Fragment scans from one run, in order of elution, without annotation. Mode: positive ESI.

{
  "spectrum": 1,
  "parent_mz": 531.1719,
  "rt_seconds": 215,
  "data": [[399.118, 100], [367.092, 91], [349.083, 85], [373.080, 80], [381.109, 67], [405.109, 51], [391.092, 50], [395.087, 38], [423.118, 36], [513.150, 36], [331.073, 35], [379.090, 28], [387.097, 21], [350.085, 21], [495.138, 19], [377.078, 19], [463.114, 19], [445.106, 19], [382.111, 18], [457.101, 18], [363.103, 18], [368.099, 18], [475.113, 17], [392.096, 17], [514.151, 16], [397.105, 16], [396.091, 16], [439.096, 15], [374.089, 12], [400.118, 12], [355.071, 11], [409.103, 11], [499.138, 10], [359.067, 10], [351.094, 10], [481.128, 10]]
}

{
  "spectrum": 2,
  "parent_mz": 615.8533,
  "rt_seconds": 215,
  "data": [[598.144, 100], [229.157, 84], [493.288, 46], [159.076, 36], [246.107, 33], [232.064, 29], [537.090, 26], [614.132, 24], [463.118, 21], [613.169, 21], [493.785, 20], [385.110, 18], [120.080, 17], [495.077, 17], [599.154, 17], [465.066, 16], [510.143, 16], [600.158, 16], [513.082, 15], [439.171, 15], [520.069, 15], [613.220, 14], [463.650, 14], [124.074, 13], [537.316, 13], [614.309, 13], [287.114, 13], [574.184, 13], [130.065, 12], [519.056, 12], [303.101, 12], [371.136, 12], [538.075, 12], [528.041, 11]]
}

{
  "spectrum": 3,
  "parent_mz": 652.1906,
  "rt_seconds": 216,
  "data": [[240.086, 100], [250.074, 15], [232.061, 14], [385.100, 13], [241.090, 10], [222.077, 9], [313.112, 9], [499.127, 9], [367.096, 9], [481.122, 8], [650.153, 8], [383.093, 8], [180.064, 8], [204.070, 8], [471.144, 7], [479.111, 7], [635.163, 7], [649.150, 7], [243.131, 7], [386.108, 6], [413.101, 6], [632.158, 6], [381.111, 5], [217.060, 5], [187.106, 5], [477.134, 5], [214.043, 5], [649.196, 5], [541.055, 5], [180.106, 4], [227.080, 4], [216.066, 4], [284.116, 4], [315.040, 4], [357.215, 4], [435.124, 4]]
}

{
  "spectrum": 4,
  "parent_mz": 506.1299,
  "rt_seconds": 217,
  "data": [[470.099, 100], [488.111, 45], [452.091, 45], [471.100, 31], [489.111, 21], [453.088, 13], [490.113, 8], [472.111, 7], [427.099, 5], [454.097, 4], [377.079, 4], [124.075, 4], [424.096, 3]]
}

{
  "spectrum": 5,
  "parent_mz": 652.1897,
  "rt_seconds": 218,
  "data": [[240.087, 100], [241.089, 16], [232.062, 15], [250.071, 15], [499.138, 15], [385.102, 13], [222.076, 12], [180.067, 12], [631.145, 10], [652.185, 9], [481.123, 8], [649.144, 8], [162.052, 7], [471.141, 6], [233.061, 6], [447.125, 6], [268.083, 6], [180.103, 6], [70.066, 5], [367.083, 5], [482.131, 5], [443.097, 5], [463.107, 5], [632.155, 5], [469.088, 5], [387.113, 5], [303.174, 5], [377.077, 5], [386.102, 5], [389.124, 5], [337.877, 4], [553.082, 4], [215.050, 4], [220.058, 4], [252.082, 4], [613.133, 4]]
}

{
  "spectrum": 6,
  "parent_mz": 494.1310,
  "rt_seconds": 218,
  "data": [[377.076, 100], [331.073, 47], [359.066, 46], [349.082, 39], [395.089, 31], [427.092, 29], [445.103, 29], [371.103, 19], [379.090, 15], [399.098, 14], [361.081, 14], [333.088, 13], [367.099, 12], [343.108, 11], [417.110, 10], [458.133, 10], [186.055, 9], [476.146, 9], [463.109, 9], [303.077, 8], [381.089, 7], [375.101, 7], [357.090, 7], [383.099, 7], [435.121, 7], [373.082, 7], [456.121, 7], [152.034, 6], [460.189, 6], [305.057, 6], [477.163, 6], [348.068, 6], [397.096, 5], [354.083, 5], [134.022, 5], [272.091, 5]]
}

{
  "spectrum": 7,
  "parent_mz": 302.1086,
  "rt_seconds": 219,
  "data": [[107.049, 100], [136.038, 24], [108.046, 11], [284.093, 10], [255.079, 8], [137.044, 6], [79.054, 5], [196.056, 5], [213.094, 5], [172.080, 4], [121.064, 4], [242.092, 4], [138.094, 3], [213.074, 3], [225.054, 3]]
}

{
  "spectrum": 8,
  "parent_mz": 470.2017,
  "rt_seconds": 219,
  "data": [[420.157, 100], [438.165, 81], [421.158, 46], [402.143, 42], [439.171, 27], [360.140, 15], [403.138, 12], [317.125, 12], [374.149, 11], [377.155, 11], [392.158, 11], [355.267, 11], [347.125, 10], [393.166, 10], [332.143, 9], [394.170, 9], [450.117, 9], [156.077, 8], [211.095, 8], [137.076, 8], [425.096, 7], [376.157, 7], [452.175, 7], [318.151, 7], [189.103, 7], [433.061, 7], [176.072, 7], [348.153, 7], [173.071, 6], [162.091, 6], [407.146, 6], [136.076, 6], [180.103, 6], [327.075, 6], [201.125, 6], [106.065, 6]]
}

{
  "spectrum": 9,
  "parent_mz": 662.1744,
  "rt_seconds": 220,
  "data": [[644.151, 100], [626.140, 44], [645.155, 43], [627.142, 16], [608.131, 10], [628.149, 8], [609.137, 6], [642.133, 6], [646.151, 5], [510.107, 4], [610.133, 4], [634.139, 4], [343.100, 3], [421.075, 3], [180.106, 3], [622.024, 3], [643.137, 3]]
}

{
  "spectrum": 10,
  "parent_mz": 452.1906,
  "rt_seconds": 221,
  "data": [[311.102, 100], [330.121, 93], [312.109, 66], [329.111, 61], [313.114, 14], [414.108, 13], [331.119, 11], [415.092, 11], [432.121, 9], [255.113, 8], [166.084, 7], [328.141, 7], [257.094, 6], [252.095, 6], [433.126, 5], [116.072, 5], [434.174, 5], [256.116, 5], [70.065, 5], [436.184, 4], [283.106, 4], [152.033, 4], [416.106, 4], [381.106, 4], [180.102, 4], [180.048, 4], [332.118, 4], [239.083, 4], [120.081, 3], [417.079, 3], [124.076, 3], [134.023, 3], [234.113, 3], [310.126, 3], [390.155, 3], [255.060, 3]]
}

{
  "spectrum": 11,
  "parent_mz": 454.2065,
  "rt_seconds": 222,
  "data": [[311.103, 100], [330.120, 80], [312.110, 76], [329.113, 54], [313.113, 18], [331.122, 14], [255.113, 9], [166.088, 6], [257.092, 5], [283.109, 5], [197.107, 3], [266.108, 3], [180.102, 3]]
}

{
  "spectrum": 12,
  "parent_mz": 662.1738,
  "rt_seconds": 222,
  "data": [[644.148, 100], [645.150, 44], [626.142, 42], [627.146, 22], [646.165, 11], [608.129, 7], [624.141, 7], [86.095, 6], [396.105, 6], [647.187, 6], [646.220, 6], [475.111, 6], [261.125, 5], [625.134, 5], [493.130, 5], [219.086, 5], [480.119, 5], [628.158, 5], [596.171, 5], [361.078, 5], [629.159, 5], [536.166, 5], [506.155, 5], [642.145, 5], [250.071, 4], [136.077, 4], [361.030, 4], [643.125, 4], [228.135, 4]]
}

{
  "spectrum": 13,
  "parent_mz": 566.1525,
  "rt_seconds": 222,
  "data": [[548.129, 100], [250.070, 73], [395.087, 69], [530.121, 67], [413.097, 49], [549.135, 37], [251.076, 35], [232.062, 34], [377.075, 29], [178.049, 22], [531.115, 17], [396.086, 16], [180.103, 13], [233.064, 13], [414.100, 9], [378.081, 8], [204.066, 8], [546.123, 8], [381.086, 7], [528.132, 7], [136.074, 7], [329.217, 6], [285.077, 6], [277.076, 6], [136.041, 6], [367.118, 6], [425.142, 6], [564.178, 6], [439.124, 6], [174.057, 5], [265.084, 5], [355.072, 5], [87.044, 5], [516.113, 5], [234.075, 5], [528.673, 5]]
}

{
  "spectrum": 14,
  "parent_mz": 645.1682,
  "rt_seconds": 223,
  "data": [[626.141, 100], [608.134, 48], [627.144, 31], [609.133, 23], [590.115, 11], [610.130, 6], [232.063, 6], [591.118, 5], [624.125, 5], [625.125, 5], [628.148, 5], [180.099, 4], [642.128, 3]]
}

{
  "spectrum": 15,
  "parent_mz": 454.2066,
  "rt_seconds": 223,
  "data": [[311.103, 100], [312.110, 89], [330.120, 70], [329.112, 65], [331.122, 17], [313.114, 14], [283.104, 11], [164.070, 10], [255.111, 9], [166.088, 9], [252.088, 6], [284.112, 5], [332.128, 5], [257.090, 5], [197.108, 5], [436.189, 5], [266.105, 4], [167.092, 4], [265.100, 4], [291.170, 3]]
}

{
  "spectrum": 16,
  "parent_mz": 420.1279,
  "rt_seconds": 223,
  "data": [[384.097, 100], [385.086, 53], [402.108, 45], [403.098, 26], [386.081, 15], [356.103, 6], [404.092, 4], [294.155, 4], [387.091, 4], [328.110, 3], [340.112, 3]]
}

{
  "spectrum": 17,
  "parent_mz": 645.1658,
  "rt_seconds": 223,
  "data": [[626.139, 100], [608.133, 52], [627.145, 23], [609.127, 15], [590.120, 13], [628.145, 9], [591.118, 7], [624.126, 7], [610.138, 5], [631.144, 5], [572.108, 5], [564.148, 5], [180.103, 4], [642.146, 3], [359.070, 3], [467.100, 3], [471.107, 3]]
}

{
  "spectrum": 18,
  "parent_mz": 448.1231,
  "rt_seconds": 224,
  "data": [[412.094, 100], [430.104, 48], [413.097, 29], [431.109, 24], [414.110, 14], [384.098, 11], [432.123, 9], [218.085, 6], [311.102, 6], [166.087, 6], [159.094, 5], [129.105, 5], [279.074, 5], [415.111, 5], [245.107, 5], [250.055, 4], [343.410, 4], [132.081, 4], [237.086, 4], [398.053, 4], [258.111, 4], [181.104, 4], [247.084, 3], [433.078, 3], [160.035, 3], [305.117, 3], [410.174, 3], [301.159, 3], [365.092, 3], [333.018, 3], [387.160, 3]]
}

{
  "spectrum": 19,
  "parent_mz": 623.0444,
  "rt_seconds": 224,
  "data": [[540.004, 100], [477.990, 32], [558.016, 31], [475.995, 18], [393.972, 18], [455.989, 17], [413.979, 13], [415.973, 12], [541.012, 12], [331.953, 9], [351.959, 7], [478.988, 5], [395.969, 4], [287.947, 4], [457.981, 4]]
}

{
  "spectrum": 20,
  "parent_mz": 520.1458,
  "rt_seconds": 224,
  "data": [[484.113, 100], [502.127, 67], [503.130, 31], [466.106, 26], [485.115, 23], [482.098, 21], [520.145, 15], [180.100, 10], [500.109, 10], [467.110, 8], [518.117, 8], [486.120, 7], [464.082, 7], [504.124, 6], [86.097, 6], [501.115, 5], [181.105, 4], [218.057, 4], [354.099, 4], [263.065, 4], [400.115, 4], [241.100, 3], [303.127, 3], [468.111, 3], [325.100, 3], [404.175, 3], [129.104, 3], [342.066, 3], [440.125, 3], [199.111, 3], [303.168, 3], [465.088, 3]]
}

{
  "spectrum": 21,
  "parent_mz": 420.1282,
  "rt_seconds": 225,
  "data": [[384.099, 100], [402.109, 47], [385.083, 40], [403.102, 29], [386.080, 28], [404.092, 10], [405.107, 10], [387.094, 10], [192.067, 7], [340.114, 6], [383.110, 5], [345.085, 5], [160.111, 5], [276.119, 4], [365.092, 4], [136.037, 4], [193.097, 4], [377.043, 4], [339.083, 4], [356.113, 4], [280.112, 3], [146.025, 3], [120.081, 3], [329.052, 3], [265.026, 3], [298.125, 3], [277.092, 3], [356.188, 3], [401.435, 3]]
}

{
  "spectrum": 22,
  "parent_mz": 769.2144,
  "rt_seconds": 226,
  "data": [[385.102, 100], [616.156, 61], [598.145, 38], [617.161, 28], [386.107, 20], [367.094, 16], [767.193, 15], [599.151, 13], [463.116, 12], [749.176, 10], [618.160, 9], [387.112, 7], [560.132, 7], [368.093, 6], [580.131, 6], [383.079, 5], [538.123, 5], [752.187, 5], [409.107, 5], [190.049, 5], [751.191, 4], [464.121, 4], [196.059, 4], [556.130, 4], [371.086, 4], [615.152, 4], [178.052, 4], [422.104, 3], [423.115, 3], [539.134, 3], [574.139, 3]]
}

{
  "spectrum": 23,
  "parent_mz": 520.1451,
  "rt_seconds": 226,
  "data": [[484.115, 100], [502.120, 74], [204.065, 49], [349.083, 42], [500.114, 35], [485.123, 33], [186.053, 29], [503.125, 28], [466.102, 22], [482.099, 21], [331.071, 20], [350.087, 19], [367.091, 19], [504.131, 15], [464.079, 13], [180.101, 11], [501.109, 9], [332.077, 9], [351.085, 7], [307.048, 7], [181.052, 7], [202.086, 6], [409.106, 6], [136.077, 6], [303.169, 6], [366.093, 6], [124.076, 6], [232.064, 5], [398.085, 5], [428.097, 5], [259.085, 5], [322.106, 5], [102.012, 5], [389.100, 5], [329.040, 5], [347.086, 5]]
}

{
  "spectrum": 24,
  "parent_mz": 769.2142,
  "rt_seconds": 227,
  "data": [[385.103, 100], [616.155, 52], [617.156, 40], [598.145, 33], [386.105, 18], [749.179, 18], [367.092, 14], [599.145, 14], [767.182, 14], [580.139, 13], [751.186, 10], [463.113, 9], [560.130, 8], [383.082, 7], [422.114, 6], [600.144, 6], [750.174, 6], [732.177, 6], [556.129, 5], [574.137, 5], [622.015, 5], [731.168, 5], [421.104, 5], [618.166, 5], [560.171, 5], [445.099, 5], [615.150, 5], [178.048, 5], [752.204, 4], [160.040, 4], [417.103, 4], [733.181, 4], [387.123, 4], [543.123, 4], [166.087, 4], [234.078, 4]]
}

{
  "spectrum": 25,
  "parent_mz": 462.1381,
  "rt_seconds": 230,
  "data": [[408.098, 100], [426.108, 99], [444.123, 64], [427.109, 58], [409.104, 43], [380.104, 13], [124.078, 12], [410.100, 12], [445.120, 11], [429.122, 11], [430.138, 10], [110.072, 10], [446.122, 10], [398.113, 9], [263.076, 9], [330.058, 8], [336.118, 8], [382.119, 8], [424.087, 8], [400.128, 7], [381.109, 7], [241.057, 6], [352.111, 6], [354.117, 6], [425.122, 6], [343.065, 6], [168.056, 6], [251.090, 6], [334.100, 6], [287.075, 6], [261.105, 6], [287.998, 6], [274.077, 6], [399.094, 6], [212.032, 5], [447.122, 5]]
}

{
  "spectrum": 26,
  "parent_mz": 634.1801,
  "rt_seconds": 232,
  "data": [[556.136, 100], [574.145, 70], [421.104, 61], [481.121, 44], [482.131, 39], [393.106, 34], [463.112, 32], [538.122, 31], [422.109, 30], [349.082, 28], [557.135, 27], [375.096, 25], [404.097, 22], [614.141, 20], [616.157, 19], [394.112, 19], [178.051, 19], [403.094, 17], [367.094, 17], [575.141, 15], [392.105, 14], [434.114, 14], [617.144, 13], [446.111, 12], [632.146, 12], [598.152, 12], [483.128, 12], [376.111, 12], [330.130, 10], [385.087, 10], [576.144, 10], [545.145, 9], [445.098, 8], [180.097, 8], [462.111, 8], [409.103, 8]]
}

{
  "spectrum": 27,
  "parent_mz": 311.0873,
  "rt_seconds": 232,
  "data": [[156.077, 100], [108.044, 62], [92.049, 32], [156.011, 25], [154.061, 14], [173.059, 12], [141.053, 11], [127.050, 8], [311.083, 7], [218.024, 7], [157.079, 6], [155.068, 6], [245.103, 6], [230.078, 6], [65.041, 3], [262.039, 3]]
}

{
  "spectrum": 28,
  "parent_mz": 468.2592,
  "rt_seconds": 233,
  "data": [[344.174, 100], [345.174, 20], [343.166, 18], [285.161, 16], [431.091, 11], [156.078, 10], [286.168, 9], [449.105, 9], [447.105, 9], [297.124, 8], [375.103, 8], [110.070, 7], [450.159, 7], [367.045, 7], [430.080, 6], [385.049, 6], [271.137, 5], [84.080, 5], [300.091, 5], [302.113, 5], [412.063, 5], [178.045, 5], [312.092, 4], [304.086, 4], [259.081, 4], [340.092, 4], [349.039, 4], [135.027, 4], [224.004, 4], [346.183, 4], [373.091, 4], [313.059, 4], [448.086, 4], [199.180, 4], [363.101, 4], [401.140, 4]]
}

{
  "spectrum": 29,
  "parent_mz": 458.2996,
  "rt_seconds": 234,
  "data": [[414.299, 100], [415.303, 30], [396.291, 13], [426.108, 9], [444.122, 8], [98.097, 6], [355.287, 6], [385.051, 6], [84.080, 5], [164.070, 4], [163.034, 4], [180.100, 3], [427.112, 3], [354.280, 3]]
}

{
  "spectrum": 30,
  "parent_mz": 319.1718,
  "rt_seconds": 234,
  "data": [[148.076, 100], [166.086, 55], [194.081, 39], [134.060, 30], [106.066, 21], [149.080, 17], [176.070, 14], [135.066, 13], [124.076, 10], [107.071, 6], [136.074, 5], [132.081, 5], [79.054, 5], [195.087, 5], [167.087, 5], [120.081, 4], [229.135, 3]]
}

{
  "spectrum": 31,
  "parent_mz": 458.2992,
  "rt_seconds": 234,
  "data": [[414.301, 100], [415.306, 34], [427.097, 16], [445.104, 13], [426.109, 13], [444.117, 13], [355.285, 10], [396.293, 6], [136.037, 5], [416.311, 5], [98.096, 4], [153.042, 4], [303.132, 4], [359.068, 3], [420.097, 3], [160.039, 3], [206.130, 3], [370.133, 3], [383.090, 3], [196.042, 3], [377.113, 3], [392.118, 3], [313.118, 3]]
}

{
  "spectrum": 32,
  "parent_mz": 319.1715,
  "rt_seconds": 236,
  "data": [[148.075, 100], [166.085, 57], [134.058, 37], [106.064, 36], [194.081, 24], [176.070, 20], [135.068, 13], [149.081, 12], [124.074, 11], [120.080, 9], [136.076, 8], [107.067, 6], [150.087, 6], [132.079, 6], [79.055, 5], [195.086, 5], [103.054, 4], [96.079, 4], [125.079, 3], [133.092, 3], [182.062, 3], [232.109, 3], [259.143, 3], [130.068, 3], [108.082, 3], [134.094, 3], [196.085, 3], [260.064, 3]]
}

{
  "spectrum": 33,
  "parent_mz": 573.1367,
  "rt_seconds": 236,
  "data": [[555.114, 100], [537.107, 61], [556.120, 28], [538.108, 24], [520.096, 11], [557.120, 9], [519.091, 9], [539.125, 5], [554.121, 5], [180.102, 5], [536.141, 4], [438.089, 4], [482.089, 4], [536.101, 4], [537.059, 4], [521.104, 4], [265.030, 4], [538.169, 4], [112.995, 4], [479.118, 4], [553.106, 4], [552.141, 3], [558.128, 3], [187.109, 3]]
}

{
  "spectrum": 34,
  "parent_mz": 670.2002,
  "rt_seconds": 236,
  "data": [[232.061, 100], [649.122, 28], [214.052, 21], [233.064, 18], [667.127, 13], [613.119, 11], [650.122, 11], [180.099, 8], [205.090, 8], [507.137, 8], [653.173, 7], [622.034, 7], [631.110, 7], [614.096, 6], [632.107, 6], [333.074, 6], [516.123, 6], [549.190, 5], [205.055, 5], [445.175, 5], [668.155, 5], [356.116, 5], [303.201, 5], [364.100, 5], [215.056, 5], [281.095, 4], [627.233, 4], [268.087, 4], [401.172, 4], [494.662, 4], [457.096, 4], [178.050, 4], [448.325, 4]]
}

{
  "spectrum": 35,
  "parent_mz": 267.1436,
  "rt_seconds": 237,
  "data": [[107.049, 100], [133.063, 27], [105.072, 21], [145.063, 19], [134.066, 12], [131.087, 12], [103.054, 10], [91.055, 9], [109.060, 9], [147.081, 9], [131.049, 8], [108.054, 8], [159.078, 6], [79.051, 5], [160.084, 5], [77.039, 5], [121.066, 5], [119.084, 4]]
}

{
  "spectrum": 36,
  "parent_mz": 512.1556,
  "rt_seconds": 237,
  "data": [[494.135, 100], [476.125, 95], [477.129, 29], [495.140, 29], [496.143, 9], [478.136, 8], [377.071, 4], [479.109, 4], [349.078, 4], [354.079, 3], [398.107, 3], [300.088, 3]]
}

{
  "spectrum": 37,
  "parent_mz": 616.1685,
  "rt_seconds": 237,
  "data": [[598.149, 100], [580.132, 64], [599.148, 26], [562.126, 23], [581.142, 22], [540.010, 21], [578.123, 9], [600.157, 7], [425.101, 6], [521.119, 5], [596.122, 5], [582.135, 5], [403.094, 5], [563.123, 5], [166.083, 4], [196.062, 4], [397.110, 4], [201.125, 4], [367.081, 4], [181.048, 4], [579.249, 4], [446.124, 4], [180.100, 4], [382.111, 4], [235.067, 4], [475.995, 4], [562.387, 4], [569.648, 4], [101.071, 4], [576.360, 4], [597.150, 3], [508.561, 3], [614.148, 3], [244.067, 3], [384.010, 3], [359.145, 3]]
}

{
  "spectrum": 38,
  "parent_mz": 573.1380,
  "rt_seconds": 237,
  "data": [[555.114, 100], [537.110, 45], [519.095, 27], [556.114, 25], [538.103, 25], [553.101, 15], [84.081, 12], [520.090, 10], [521.080, 10], [557.127, 10], [558.138, 8], [369.116, 8], [394.110, 8], [539.107, 8], [355.065, 8], [554.148, 7], [303.165, 7], [224.070, 6], [344.108, 6], [301.148, 6], [381.111, 6], [434.140, 6], [452.210, 6], [258.183, 6], [333.057, 6], [367.091, 6], [387.115, 6], [493.112, 6], [469.191, 5]]
}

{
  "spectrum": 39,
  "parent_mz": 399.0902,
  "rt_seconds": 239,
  "data": [[363.061, 100], [381.073, 38], [172.039, 23], [200.035, 20], [363.132, 17], [364.067, 16], [335.065, 10], [364.144, 10], [381.140, 9], [152.035, 9], [134.021, 9], [218.048, 8], [173.044, 7], [202.047, 7], [382.154, 6], [162.054, 6], [382.085, 5], [308.079, 5], [144.041, 5], [383.077, 5], [201.040, 5], [362.045, 5], [133.968, 4], [246.045, 4], [261.074, 4], [146.060, 4], [160.044, 4], [164.032, 4], [110.072, 4], [137.044, 4], [190.049, 4], [247.045, 4], [265.061, 4]]
}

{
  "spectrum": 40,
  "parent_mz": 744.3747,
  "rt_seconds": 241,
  "data": [[303.170, 100], [180.102, 82], [317.114, 23], [304.174, 20], [442.197, 14], [741.188, 9], [181.105, 8], [124.078, 7], [305.177, 6], [607.272, 6], [742.224, 5], [301.164, 5], [608.270, 4], [377.068, 4], [727.210, 4], [226.076, 4], [355.096, 4], [215.073, 4], [482.199, 4], [383.081, 4], [564.192, 4], [443.198, 4], [467.154, 4], [558.100, 3], [674.123, 3], [133.083, 3], [318.123, 3], [182.115, 3], [592.145, 3], [614.725, 3], [619.147, 3], [644.009, 3]]
}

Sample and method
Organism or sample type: Homo sapiens
Instrument: maXis
Study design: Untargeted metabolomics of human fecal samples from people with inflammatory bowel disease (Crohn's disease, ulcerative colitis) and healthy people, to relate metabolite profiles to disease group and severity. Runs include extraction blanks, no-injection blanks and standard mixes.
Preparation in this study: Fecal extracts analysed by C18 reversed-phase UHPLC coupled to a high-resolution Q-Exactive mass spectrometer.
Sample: clinical group: ulcerative colitis; material: feces
Study: IBD Severity Part 2 Human Samples
